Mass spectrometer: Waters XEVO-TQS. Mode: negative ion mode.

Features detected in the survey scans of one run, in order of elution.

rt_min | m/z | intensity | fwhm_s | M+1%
0.61 | 339.101 | 7.4e5 | 14 | -
0.61 | 339.485 | 5.8e5 | 35 | -
0.65 | 195.093 | 4.2e6 | 18 | -
0.65 | 61.122 | 1.5e6 | 27 | -
0.65 | 311.440 | 1.2e6 | 35 | -
0.65 | 296.777 | 7.8e5 | 12 | -
0.65 | 97.242 | 5.3e5 | 16 | -
0.68 | 173.065 | 1.4e6 | 24 | -
0.68 | 283.523 | 1.2e6 | 16 | -
0.68 | 195.605 | 8.3e5 | 14 | -
0.68 | 282.819 | 6.3e5 | 18 | -
0.71 | 146.489 | 1.3e6 | 6 | -
0.71 | 116.583 | 1.3e6 | 24 | -
0.71 | 311.504 | 8.8e5 | 41 | -
0.71 | 325.655 | 7.5e5 | 16 | -
0.71 | 740.843 | 6.7e5 | 16 | -
0.75 | 94.489 | 1.2e6 | 41 | -
0.75 | 310.608 | 1.0e6 | 18 | -
0.78 | 195.029 | 4.5e6 | 41 | -
0.78 | 116.391 | 9.8e5 | 14 | -
0.78 | 79.055 | 9.4e5 | 8 | -
0.78 | 325.527 | 8.2e5 | 14 | -
0.78 | 61.186 | 7.4e5 | 20 | -
0.78 | 658.771 | 5.3e5 | 16 | -
0.82 | 146.681 | 1.6e6 | 24 | -
0.82 | 272.638 | 1.5e6 | 12 | -
0.82 | 282.947 | 7.1e5 | 12 | -
0.82 | 191.251 | 6.2e5 | 10 | -
0.85 | 116.647 | 2.0e6 | 27 | -
0.85 | 117.287 | 1.5e6 | 31 | -
0.85 | 168.902 | 1.3e6 | 14 | -
0.85 | 117.351 | 7.3e5 | 16 | -
0.88 | 338.909 | 1.3e6 | 37 | -
0.88 | 338.973 | 9.7e5 | 29 | -
0.88 | 147.322 | 9.5e5 | 20 | -
0.92 | 324.887 | 1.9e6 | 12 | -
0.92 | 219.234 | 1.3e6 | 12 | -
0.92 | 96.986 | 9.7e5 | 12 | -
0.95 | 191.187 | 9.7e5 | 8 | -
0.95 | 168.710 | 9.2e5 | 24 | -
